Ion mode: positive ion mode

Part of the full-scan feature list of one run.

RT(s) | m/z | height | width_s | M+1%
85 | 133.035 | 1.4e2 | 6 | -
89 | 242.992 | 2.4e2 | 4 | -
90 | 169.017 | 1.8e2 | 5 | -
91 | 437.972 | 1.6e2 | 5 | -
91 | 393.985 | 2.4e2 | 6 | -
91 | 139.005 | 2.0e2 | 3 | -
91 | 129.019 | 1.9e2 | 5 | -
91 | 437.978 | 1.6e2 | 3 | -
105 | 123.044 | 3.3e2 | 13 | 11
108 | 643.170 | 8.2e2 | 4 | 23
108 | 322.083 | 6.7e2 | 3 | 35
108 | 130.052 | 1.5e2 | 5 | -
108 | 323.085 | 1.2e2 | 4 | -
109 | 332.136 | 2.5e2 | 4 | -
109 | 514.124 | 1.5e2 | 3 | -
110 | 229.157 | 1.3e2 | 6 | -
112 | 182.080 | 7.4e2 | 5 | -
112 | 165.055 | 5.5e2 | 5 | -
112 | 136.076 | 3.0e2 | 4 | -
112 | 147.048 | 1.2e2 | 5 | -
113 | 613.157 | 1.2e3 | 3 | 27
113 | 307.079 | 7.9e2 | 4 | 33
113 | 484.118 | 2.9e2 | 4 | -
113 | 308.085 | 2.2e2 | 3 | -
113 | 355.074 | 1.8e2 | 4 | -
113 | 101.022 | 2.0e2 | 5 | -
114 | 346.060 | 1.6e2 | 4 | -
117 | 132.101 | 4.8e2 | 4 | -
117 | 348.071 | 3.9e2 | 3 | 14
119 | 269.111 | 4.9e2 | 4 | -
122 | 132.099 | 6.8e2 | 3 | -
122 | 152.059 | 1.8e2 | 4 | -
129 | 229.156 | 1.8e2 | 3 | -
152 | 167.093 | 2.2e2 | 3 | -
152 | 121.085 | 1.5e2 | 3 | -
159 | 281.151 | 1.8e2 | 3 | -
162 | 404.152 | 1.9e2 | 7 | -
162 | 308.093 | 1.8e2 | 5 | -
163 | 219.138 | 2.7e2 | 3 | -
170 | 203.139 | 1.6e2 | 4 | -
175 | 474.169 | 9.6e2 | 3 | 24
184 | 501.115 | 1.8e2 | 3 | -
185 | 235.145 | 3.4e2 | 4 | -
188 | 448.190 | 1.3e3 | 3 | 25
191 | 205.097 | 4.2e2 | 3 | -
191 | 189.075 | 1.9e2 | 2 | -
194 | 561.240 | 3.2e2 | 3 | 37
197 | 338.083 | 7.7e2 | 2 | -
200 | 231.174 | 2.8e2 | 3 | 14
203 | 599.154 | 1.2e2 | 5 | -
210 | 611.161 | 2.3e2 | 2 | -
216 | 613.139 | 1.2e2 | 4 | 32
216 | 582.150 | 2.7e3 | 3 | 25
216 | 1161.291 | 3.9e2 | 3 | -
216 | 563.133 | 2.7e2 | 5 | 26
216 | 1742.327 | 1.2e2 | 2 | -
217 | 436.173 | 1.2e2 | 10 | -
218 | 438.187 | 1.9e2 | 4 | 25
219 | 177.056 | 2.2e2 | 3 | -
220 | 449.107 | 3.2e2 | 3 | -
220 | 467.121 | 2.4e2 | 5 | -
222 | 493.135 | 1.2e2 | 2 | -
222 | 655.190 | 2.8e2 | 3 | -
223 | 581.146 | 1.5e3 | 3 | -
227 | 1161.294 | 4.6e2 | 8 | 58
227 | 1214.197 | 1.7e2 | 6 | 100
228 | 581.106 | 9.7e3 | 5 | -
228 | 582.149 | 4.9e3 | 7 | 22
228 | 1741.339 | 5.0e2 | 5 | 83
228 | 563.136 | 4.4e2 | 7 | -
228 | 579.136 | 3.4e2 | 6 | -
229 | 580.139 | 3.6e2 | 7 | -
229 | 579.128 | 2.8e2 | 4 | -
229 | 613.144 | 2.2e2 | 6 | -
229 | 406.163 | 1.8e2 | 12 | -
229 | 603.126 | 1.3e2 | 5 | -
230 | 584.150 | 2.3e2 | 7 | -
230 | 408.178 | 2.9e2 | 3 | -
230 | 245.190 | 2.4e2 | 3 | -
231 | 406.167 | 2.1e2 | 6 | -
233 | 566.155 | 2.4e3 | 3 | 21
233 | 547.140 | 3.1e2 | 3 | -
235 | 633.140 | 1.4e2 | 5 | -
235 | 612.161 | 5.7e3 | 4 | 22
235 | 449.106 | 7.0e2 | 3 | 22
235 | 1221.316 | 5.0e2 | 2 | 69
235 | 1831.332 | 2.1e2 | 2 | -
235 | 643.146 | 1.7e2 | 4 | -
236 | 610.152 | 3.6e2 | 4 | -
236 | 664.075 | 2.1e2 | 4 | -
236 | 1274.225 | 2.0e2 | 3 | 86
236 | 665.072 | 1.5e2 | 4 | 38
237 | 291.174 | 1.7e2 | 3 | -
238 | 727.210 | 1.9e2 | 5 | -
238 | 727.200 | 1.8e2 | 3 | -
238 | 757.223 | 1.4e2 | 3 | -
239 | 565.152 | 1.2e3 | 3 | -
239 | 582.156 | 1.5e2 | 6 | -
240 | 595.164 | 3.7e2 | 3 | 24
240 | 338.056 | 3.8e2 | 4 | -
241 | 337.046 | 1.9e3 | 3 | -
241 | 355.066 | 3.4e2 | 5 | -
241 | 652.810 | 2.2e2 | 4 | -
243 | 587.129 | 1.5e2 | 9 | -
244 | 566.153 | 4.9e3 | 5 | 21
244 | 547.140 | 6.1e2 | 3 | 31
244 | 1693.374 | 4.0e2 | 3 | 79
244 | 1129.311 | 3.5e2 | 4 | -
245 | 340.073 | 5.9e2 | 3 | -
245 | 956.140 | 1.4e2 | 4 | -
246 | 787.226 | 1.3e2 | 3 | -
247 | 450.107 | 1.2e3 | 3 | -
247 | 448.104 | 2.0e2 | 3 | -
247 | 431.095 | 1.8e2 | 3 | -
250 | 547.141 | 4.6e2 | 4 | -
253 | 236.181 | 6.0e2 | 3 | -
255 | 611.160 | 1.2e2 | 4 | -
257 | 596.166 | 5.8e3 | 4 | 22
257 | 433.110 | 9.5e2 | 4 | -
257 | 648.079 | 2.8e2 | 5 | -
258 | 1242.231 | 2.6e2 | 3 | 88
258 | 617.144 | 1.7e2 | 6 | 38
259 | 480.219 | 1.2e3 | 3 | -
261 | 579.168 | 4.0e2 | 3 | 31
263 | 810.107 | 1.4e2 | 3 | -
263 | 758.199 | 4.9e3 | 3 | 25
263 | 565.151 | 5.0e2 | 3 | 27
263 | 1513.352 | 1.6e2 | 3 | -
263 | 756.182 | 1.4e2 | 3 | -
264 | 482.235 | 4.6e2 | 3 | -
264 | 787.206 | 9.2e3 | 4 | 35
265 | 626.176 | 5.5e3 | 4 | 20
265 | 463.122 | 4.4e2 | 3 | -
265 | 647.152 | 1.3e2 | 5 | -
266 | 678.080 | 2.0e2 | 5 | -
266 | 480.218 | 9.3e2 | 3 | 30
267 | 535.141 | 7.3e2 | 3 | -
267 | 536.155 | 2.4e2 | 3 | -
269 | 482.234 | 2.3e2 | 3 | -
269 | 771.218 | 1.6e2 | 4 | -
271 | 683.143 | 1.3e3 | 4 | 33
271 | 653.128 | 2.2e2 | 2 | -
272 | 715.139 | 2.1e2 | 3 | 35
273 | 433.108 | 1.1e3 | 3 | 24
274 | 609.182 | 1.3e2 | 3 | -
275 | 579.166 | 2.4e2 | 4 | -
277 | 347.167 | 2.6e2 | 3 | -
278 | 339.071 | 3.1e2 | 4 | -
279 | 339.074 | 2.7e2 | 4 | -
279 | 503.187 | 9.9e2 | 3 | 28
279 | 311.128 | 2.9e2 | 4 | -
279 | 538.224 | 2.7e2 | 2 | -
279 | 323.131 | 2.2e2 | 3 | -
280 | 757.197 | 1.2e3 | 3 | 35
281 | 787.209 | 3.5e2 | 2 | 40
281 | 147.048 | 1.7e2 | 4 | -
283 | 463.117 | 1.0e3 | 3 | -
283 | 464.128 | 2.7e2 | 3 | -
284 | 449.104 | 8.9e2 | 3 | 25
285 | 655.186 | 2.2e2 | 3 | -
286 | 479.115 | 3.1e2 | 2 | -
287 | 321.059 | 2.2e2 | 3 | -
288 | 158.964 | 1.2e2 | 18 | -
291 | 801.219 | 9.4e3 | 4 | 42
291 | 741.200 | 6.9e3 | 4 | 35
291 | 1293.347 | 3.6e2 | 3 | 66
291 | 804.230 | 2.8e2 | 4 | -
292 | 493.117 | 4.8e3 | 3 | -
292 | 494.130 | 1.5e3 | 4 | -
292 | 332.082 | 1.1e3 | 4 | -
292 | 495.142 | 3.8e2 | 4 | -
292 | 1263.339 | 5.0e2 | 3 | 64
293 | 772.215 | 5.2e3 | 5 | 25
293 | 825.137 | 1.4e2 | 3 | 45
295 | 655.186 | 4.5e2 | 3 | -
295 | 301.070 | 7.3e2 | 3 | 19
295 | 463.121 | 4.3e2 | 3 | -
297 | 515.151 | 5.3e2 | 3 | -
300 | 569.313 | 3.2e2 | 3 | 71
300 | 671.189 | 1.2e2 | 5 | -
300 | 594.263 | 1.4e2 | 3 | -
302 | 639.187 | 2.8e3 | 3 | 33
303 | 609.181 | 2.7e2 | 3 | -
305 | 689.206 | 7.3e2 | 5 | 41
305 | 527.151 | 1.6e2 | 3 | -
305 | 577.149 | 7.5e2 | 4 | 36
306 | 577.154 | 7.6e2 | 4 | 35
306 | 447.183 | 2.0e2 | 3 | -
307 | 625.174 | 7.8e2 | 3 | 31
307 | 741.203 | 1.4e3 | 3 | 41
308 | 569.182 | 1.9e2 | 3 | -
308 | 595.164 | 1.3e2 | 4 | 34
308 | 317.029 | 2.7e2 | 3 | -
309 | 801.220 | 3.5e2 | 3 | 43
310 | 771.214 | 1.3e3 | 4 | 42
313 | 158.965 | 1.3e2 | 8 | -
314 | 353.086 | 4.2e2 | 7 | 16
316 | 859.194 | 5.1e2 | 2 | 39
318 | 493.105 | 6.1e3 | 2 | -
318 | 985.265 | 2.4e3 | 3 | 45
